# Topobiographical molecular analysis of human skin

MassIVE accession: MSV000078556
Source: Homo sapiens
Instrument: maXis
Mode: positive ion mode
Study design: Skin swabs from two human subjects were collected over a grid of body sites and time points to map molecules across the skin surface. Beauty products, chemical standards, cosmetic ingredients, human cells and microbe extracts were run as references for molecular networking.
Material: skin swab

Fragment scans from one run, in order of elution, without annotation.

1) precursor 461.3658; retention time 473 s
strong (>30%): 455.324 383.310 452.846 173.151
medium (5-30%): 115.111 214.153 455.828 272.196 193.144 301.220 453.347 454.320 185.131 361.332 289.230 362.334 452.344 270.214 424.331 330.232 117.089 231.197

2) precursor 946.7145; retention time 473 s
strong (>30%): 946.705
medium (5-30%): 237.131 133.085 231.196 254.088 254.811 943.618 517.884 210.900 308.134 749.568 97.098 366.160 485.253 486.259
weak (<5%): 573.303 929.674

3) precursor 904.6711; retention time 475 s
strong (>30%): 902.679 173.153 231.197 115.112 289.236
medium (5-30%): 887.673 347.273 175.134 888.670 233.174 174.157 133.088 217.172 232.194 888.737 521.396 251.183 367.280 383.344 161.115 173.111 290.248

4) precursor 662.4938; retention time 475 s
strong (>30%): 662.488 145.122
medium (5-30%): 217.178 649.506 659.549 367.817 433.353 171.013 351.254 655.937 277.154 175.137 243.167 289.238 308.326 326.215 326.747 505.337 641.508

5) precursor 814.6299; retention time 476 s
strong (>30%): 814.624
medium (5-30%): 797.599 365.136 631.434 369.925 137.097 167.079 401.265 704.421 151.110 203.148 323.206 329.906 754.585 587.941 798.618 200.865 751.492 369.088 754.023 529.274 445.273

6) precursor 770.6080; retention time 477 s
strong (>30%): 770.600
medium (5-30%): 753.576 175.130 545.253 754.586 661.418 102.069 542.225 468.020 721.008 353.211 228.240 397.253 596.724 647.472 133.081 179.174 755.569 337.090 459.269 227.196 365.123

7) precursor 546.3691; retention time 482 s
strong (>30%): 449.380 466.407
medium (5-30%): 450.390 467.408 357.300 157.119 351.723 330.838 488.465 180.135 299.293 317.161 376.137 464.772 543.395 239.147 471.368

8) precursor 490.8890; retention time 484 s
strong (>30%): 481.869 484.347 173.152 482.372 484.850 115.111
medium (5-30%): 482.873 490.882 231.195 269.717 243.174 233.173 301.213 272.194 117.091 175.130 270.219 298.740 214.155 485.344 327.762 330.240

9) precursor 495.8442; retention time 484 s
strong (>30%): 495.839 493.361 492.861 484.347 484.846 173.151 214.155 493.862 243.177 485.351
medium (5-30%): 115.110 272.196 301.216 175.132 330.237 117.090 231.195 273.197 272.697 485.852 347.276 311.220

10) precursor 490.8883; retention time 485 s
strong (>30%): 481.871 484.350 173.153 482.376 484.850 115.111
medium (5-30%): 269.718 231.194 490.888 482.873 214.154 243.174 485.348 272.195 485.865 117.091 298.737 301.213 405.326 347.276 185.131 174.156

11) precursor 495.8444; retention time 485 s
strong (>30%): 493.363 495.841 484.850 492.860 484.349 173.152
medium (5-30%): 493.865 485.353 214.152 272.194 243.177 185.136 301.212 231.195 485.850 115.111 301.722 369.265 289.241 486.359 302.223 244.176

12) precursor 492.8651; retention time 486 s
strong (>30%): 492.862 481.870 173.152 484.347 490.383 484.850 482.371 269.716 115.111
medium (5-30%): 243.173 214.154 231.195 272.194 482.875 490.883 174.155 117.090 233.172 485.351 347.275 301.216 427.295

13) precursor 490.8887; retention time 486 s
strong (>30%): 481.869 484.347 173.152 482.372 484.849
medium (5-30%): 115.111 482.877 233.174 490.885 214.153 117.092 231.194 269.717 243.173 485.351 289.238 272.197 483.372 330.240 175.131 272.698 301.218

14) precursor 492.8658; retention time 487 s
strong (>30%): 492.862 481.871 484.347 173.152 482.373
medium (5-30%): 484.849 115.111 490.383 231.193 243.176 272.198 482.870 490.881 214.154 301.217 233.176 185.134 485.351 116.116 117.090 301.719 327.760

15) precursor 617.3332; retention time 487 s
strong (>30%): 617.330
medium (5-30%): 538.465 537.423 279.124 539.471 572.920 482.744 488.348 614.448 107.967 142.075 233.168 244.157 614.759 309.329 317.246 327.196 493.418 494.452 513.388 265.109 337.104

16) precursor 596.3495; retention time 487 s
strong (>30%): 515.390
medium (5-30%): 516.394 517.397 394.254 594.482 295.302 445.770 294.940 269.205 409.342 117.092 155.080 259.156 429.248 456.355 577.462

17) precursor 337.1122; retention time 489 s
strong (>30%): 337.103

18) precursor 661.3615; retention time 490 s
strong (>30%): 661.354
medium (5-30%): 542.411 541.405 581.464 287.146 239.084
weak (<5%): 497.378 584.489 582.477 557.412 317.243 489.737 462.324 121.102 321.731 331.739 362.896 495.342 288.154 293.255 380.221 610.925

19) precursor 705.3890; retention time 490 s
strong (>30%): 705.384
medium (5-30%): 585.430 365.132 586.436 604.453 581.398 283.107 366.141 195.062 227.127
weak (<5%): 177.051 511.034 603.454 177.112 239.077 303.267 334.239 344.143 186.122 553.388 582.485 601.428

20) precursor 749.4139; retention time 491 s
strong (>30%): 749.409 629.458
medium (5-30%): 173.152 626.533 270.224 115.111 269.717 366.286 661.358 630.470 746.322 301.073 327.768 347.293 480.222 175.129 298.736 679.455 743.035 203.162 274.980 381.296

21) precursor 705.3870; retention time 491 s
strong (>30%): 705.380
medium (5-30%): 585.431 365.131 586.438 366.139
weak (<5%): 239.084 587.443 605.453 604.442 626.485 157.129 402.826 196.097 389.978 661.339 193.050 625.488 497.404 195.063 221.135 331.909 233.165

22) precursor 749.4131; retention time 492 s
strong (>30%): 749.405 629.456
medium (5-30%): 630.452 648.470 425.331 173.151 239.085 250.201 670.520 541.399 231.198 144.929 214.159 669.532 339.237 449.314 310.133 323.734 385.798 525.279
weak (<5%): 195.135 215.119

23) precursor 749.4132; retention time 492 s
strong (>30%): 749.409
medium (5-30%): 629.457 630.462 649.473
weak (<5%): 647.472 626.528 670.545 631.467 648.467 661.353 449.310 115.112 173.152 157.100 743.081 283.114 630.544 586.428 233.174 361.262 650.486 270.227

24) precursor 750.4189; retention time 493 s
strong (>30%): 750.412 629.458
medium (5-30%): 630.462 239.085 173.152 265.099 309.124 269.718 287.141 142.939 195.055 270.226 214.158 743.052 117.091 347.267 327.766 283.103 631.465 485.149 289.240 298.743

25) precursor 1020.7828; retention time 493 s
strong (>30%): 1020.777
medium (5-30%): 881.481 749.407 232.207 101.101 927.597 115.107 309.220 365.275 600.878 259.092 456.121 793.461
weak (<5%): 117.095 722.385 218.106 294.881 693.828 998.190 1003.741 231.185 882.476

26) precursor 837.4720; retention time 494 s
strong (>30%): 837.463 717.514
medium (5-30%): 718.516 736.521 749.407 757.589 758.573 735.524 835.609 714.581 833.583 737.529 496.864 309.189 708.221 177.106 287.138 290.226 449.311 674.443 709.487 639.734

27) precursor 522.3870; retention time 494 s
strong (>30%): 510.895 522.382 513.370 511.390 519.906 513.871 173.152 519.404 231.195 520.411 115.111
medium (5-30%): 514.365 289.242 511.897 272.192 301.219 232.196 347.281 298.738 243.173 214.151 270.219

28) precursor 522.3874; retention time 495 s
strong (>30%): 522.384 513.370 510.891 519.903 511.394 519.403 173.153 511.896 115.110
medium (5-30%): 513.871 243.175 514.369 117.089 269.721 520.410 231.192 298.737 233.172 174.155 175.129 270.221 289.235

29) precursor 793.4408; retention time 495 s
strong (>30%): 793.433
medium (5-30%): 673.490 693.498 674.483 791.565 692.528 513.378 283.108 691.509 694.502 384.279 676.499
weak (<5%): 133.017 597.421 208.964 705.375 714.534 191.063 239.095 343.325 141.112 616.634

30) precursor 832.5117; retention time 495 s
strong (>30%): 735.519 736.529
medium (5-30%): 737.527 732.570 717.503 731.575 750.409 829.365 518.816 237.006 134.085 255.161 283.110 475.364 731.133 735.095 694.431 797.083 609.760 749.393 751.411 730.580

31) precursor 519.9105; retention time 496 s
strong (>30%): 510.890 511.392 519.903 513.367 173.152
medium (5-30%): 513.871 511.894 117.090 115.110 231.193 514.369 298.738 272.198 269.717 214.154 233.173 327.760 243.177 270.217 175.131 289.233 174.154

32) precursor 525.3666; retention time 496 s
strong (>30%): 522.384 522.884 521.881 513.870 525.361 514.370 513.369
medium (5-30%): 173.152 115.109 214.152 523.387 243.172 185.132 514.869 231.194 301.715 523.605 301.216 331.238 116.114 289.251 347.278

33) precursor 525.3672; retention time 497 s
strong (>30%): 522.381 521.883 522.884 525.363 513.869
medium (5-30%): 513.368 514.373 173.152 115.110 243.175 523.386 214.154 301.716 272.198 514.869 185.133 231.192 244.175 233.172 272.697 485.329 117.091

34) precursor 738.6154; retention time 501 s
strong (>30%): 145.122 289.238 217.177
medium (5-30%): 738.611 721.599 146.123 361.292 433.352 115.072 362.300 505.382 301.270 144.930 255.078 438.737 344.228 455.234
weak (<5%): 160.137 264.176 290.241 132.987 173.156

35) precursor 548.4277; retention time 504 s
strong (>30%): 548.426 540.409 539.910
medium (5-30%): 540.913 542.383 115.112 347.274 327.753 214.143 270.218 299.223 511.370 441.802 261.208 328.255 453.830 495.933 137.039 175.133 231.200 336.248 383.916

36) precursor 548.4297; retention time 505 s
strong (>30%): 539.911 548.425 540.416 173.153 542.893
medium (5-30%): 540.919 542.389 231.190 543.404 356.782 115.112 298.740 269.719 328.261 117.092 174.153 214.152 541.430 291.214 511.389 444.795 301.214

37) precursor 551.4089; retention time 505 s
strong (>30%): 551.403 539.912 548.926 540.416 542.388 548.426
medium (5-30%): 540.910 549.427 542.884 115.112 173.152 298.739 541.918 385.806 543.392 269.715 347.287 311.226 243.172 543.902 185.136 214.155

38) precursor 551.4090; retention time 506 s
strong (>30%): 551.405 539.914 548.927 548.426 540.413 173.152 549.424 542.389
medium (5-30%): 542.890 540.913 115.110 231.193 541.413 233.174 269.719 301.211 117.090 543.388 214.154 301.716 289.237 118.093

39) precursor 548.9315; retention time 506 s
strong (>30%): 539.910 540.412 548.926 542.389 173.152
medium (5-30%): 542.891 540.916 269.717 115.111 231.195 117.089 233.173 298.736 214.153 541.420 270.222 301.214 356.778 175.130 385.795 405.309 429.287

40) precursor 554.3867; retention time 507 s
strong (>30%): 551.405 550.903 551.908 554.386
medium (5-30%): 173.153 542.393 543.391 552.406 542.895 214.152 543.895 174.157 231.192 243.173 301.214 272.194 330.237
weak (<5%): 330.745 115.110 359.258

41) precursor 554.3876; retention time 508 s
strong (>30%): 551.404 551.907 554.383 550.901
medium (5-30%): 542.890 552.407 542.389 543.395 173.153 301.217 243.174 174.154 272.191 115.110 214.155
weak (<5%): 445.316

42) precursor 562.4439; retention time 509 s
strong (>30%): 562.443 553.930
medium (5-30%): 559.884 559.388 173.153 554.430 555.429 539.932 174.155 499.207 554.928 337.103 359.756 368.245 487.399 540.410 554.385 249.150 291.213 342.277 542.876 478.103

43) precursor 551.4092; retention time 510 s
strong (>30%): 551.405 548.927 540.414 548.425 539.912 542.390 173.152 549.427 542.893
medium (5-30%): 540.915 231.194 115.111 543.391 298.739 272.196 243.174 214.155 117.090 541.418 269.719 233.173 289.235

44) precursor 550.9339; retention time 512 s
strong (>30%): 548.425 548.927 539.913 540.413 173.153 542.391
medium (5-30%): 115.110 542.892 549.428 540.915 231.193 117.090 298.739 233.175 243.175 543.392 269.719 289.237 541.413 214.154 356.778 272.196

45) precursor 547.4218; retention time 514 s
strong (>30%): 539.913 540.413 540.913 173.151 542.387
medium (5-30%): 298.736 231.194 547.421 115.109 289.240 541.411 175.133 233.176 243.177 385.803 269.722 270.224 539.450 505.324 371.234 101.097 97.062

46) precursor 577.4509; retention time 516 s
strong (>30%): 577.444 568.930
medium (5-30%): 569.436 173.150 569.926 231.194 571.397 269.719 233.170 572.413 272.191 115.113 298.738 571.923
weak (<5%): 117.091 373.179 405.317 427.293 539.908 570.519 116.112 193.140

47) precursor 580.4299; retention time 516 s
strong (>30%): 577.948 580.424 578.446 569.433 577.448 571.410
medium (5-30%): 327.761 569.934 347.290 322.259 269.717 522.509 571.913 185.134 540.406 570.455 261.719 414.827 578.754 270.214 572.881 189.153

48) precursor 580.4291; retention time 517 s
strong (>30%): 580.424 577.446 577.948 569.437 578.451 568.930
medium (5-30%): 571.911 173.152 571.409 231.192 570.437 569.932 117.090 243.171 233.173 115.110 572.413 330.241 251.185 357.288 272.192 359.752

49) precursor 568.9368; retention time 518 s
strong (>30%): 568.932 173.151 231.195 269.718 115.110 298.735 356.786
medium (5-30%): 214.149 233.171 174.155 328.259 117.090 299.242 251.183 327.760 232.193 270.220 272.197 463.355 301.213 357.283 243.174

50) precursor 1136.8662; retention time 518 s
strong (>30%): 1136.862
medium (5-30%): 115.112 1133.837 117.092 339.157 210.084 311.157 407.738 575.340 582.396

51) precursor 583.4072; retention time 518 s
strong (>30%): 580.428 580.927 579.925 583.407
medium (5-30%): 581.432 173.151 571.412 572.407 214.155 572.913 185.135 231.195 115.109 571.912 563.378 243.175 272.198 233.182 175.133
weak (<5%): 255.156 331.247 387.271

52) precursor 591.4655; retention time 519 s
strong (>30%): 591.461
medium (5-30%): 589.409 582.946 115.108 588.408 583.453 587.908 568.940 588.913 569.429
weak (<5%): 576.447 583.959 587.787 576.762 365.133 292.208 233.010 341.773 589.750 101.097 405.319 289.232

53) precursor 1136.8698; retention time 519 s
strong (>30%): 1136.862
medium (5-30%): 176.137
weak (<5%): 173.152 1010.238 249.112 400.958 217.183 347.278 649.831 800.782 1135.273 231.196

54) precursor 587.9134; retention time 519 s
strong (>30%): 587.907
medium (5-30%): 580.392 582.951 568.937 231.196 586.398 579.900 274.196 583.442 312.761 563.348 569.931 584.403 309.199 580.430 584.634 117.084 291.114 291.220 552.177 586.086 119.109

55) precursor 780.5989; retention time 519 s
strong (>30%): 780.590
medium (5-30%): 117.088 231.196 233.170 269.721 115.111 272.192 122.089 428.301 214.152 301.815 463.330 772.565 775.077 125.124 198.970 369.257 394.400 399.133 483.347 662.835 777.567

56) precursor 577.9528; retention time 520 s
strong (>30%): 577.949 568.934 569.435
medium (5-30%): 173.153 571.411 569.935 571.913 115.111 231.193 117.090 269.717 298.739
weak (<5%): 327.761 570.437 233.173 175.131 289.235 214.155 572.412 272.197 243.174 356.780

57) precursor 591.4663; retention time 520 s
strong (>30%): 591.461
medium (5-30%): 583.446 582.944 588.413 173.154 579.398 588.919 569.428 115.110 580.387 587.910 589.394 347.279 337.102
weak (<5%): 584.725 309.200 261.189 570.430 583.947 278.221 184.894 420.862

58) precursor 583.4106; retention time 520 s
strong (>30%): 580.428 580.929 583.406 579.927
medium (5-30%): 581.431 571.912 572.416 173.151 571.411 214.154 272.194 115.110 231.196 243.174 117.088 301.218 369.257 272.699
weak (<5%): 301.721 185.133 371.240

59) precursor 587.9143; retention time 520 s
strong (>30%): 587.910 579.396 582.953
medium (5-30%): 583.457 579.901 173.151 309.196 370.798 233.171 580.406 583.940 117.092 581.418 289.238 582.876 492.870 583.519 585.947 115.112 211.024 365.138 505.342

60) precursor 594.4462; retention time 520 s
strong (>30%): 591.965 591.460 592.463 594.442
medium (5-30%): 582.953 173.152 583.451 583.950 591.872 590.890 569.931 569.448 568.940 591.401 243.169 365.136 115.111 162.176 571.914 298.732 117.089 220.188

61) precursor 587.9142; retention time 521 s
strong (>30%): 587.910 579.898
medium (5-30%): 582.954 579.395 584.417 115.114 173.157 584.900 586.095 583.937 231.196 583.452 580.411 585.452 232.192 134.999 585.399 398.339 433.800 560.920 309.707 420.861

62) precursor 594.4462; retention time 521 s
strong (>30%): 591.963 594.441 591.459 592.467
medium (5-30%): 173.151 582.952 591.900 232.200 590.895 583.445 584.450 289.237 591.395 583.948 569.441 592.529 591.321 133.982
weak (<5%): 590.860 592.883 115.113 298.749

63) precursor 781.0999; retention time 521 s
strong (>30%): 781.096
medium (5-30%): 233.175 582.411 291.216 173.150 778.802 117.091 303.115 772.576 231.193 624.872 643.345 115.110 115.078 418.776 696.639 116.082 489.179 546.651 746.362 773.595 213.896
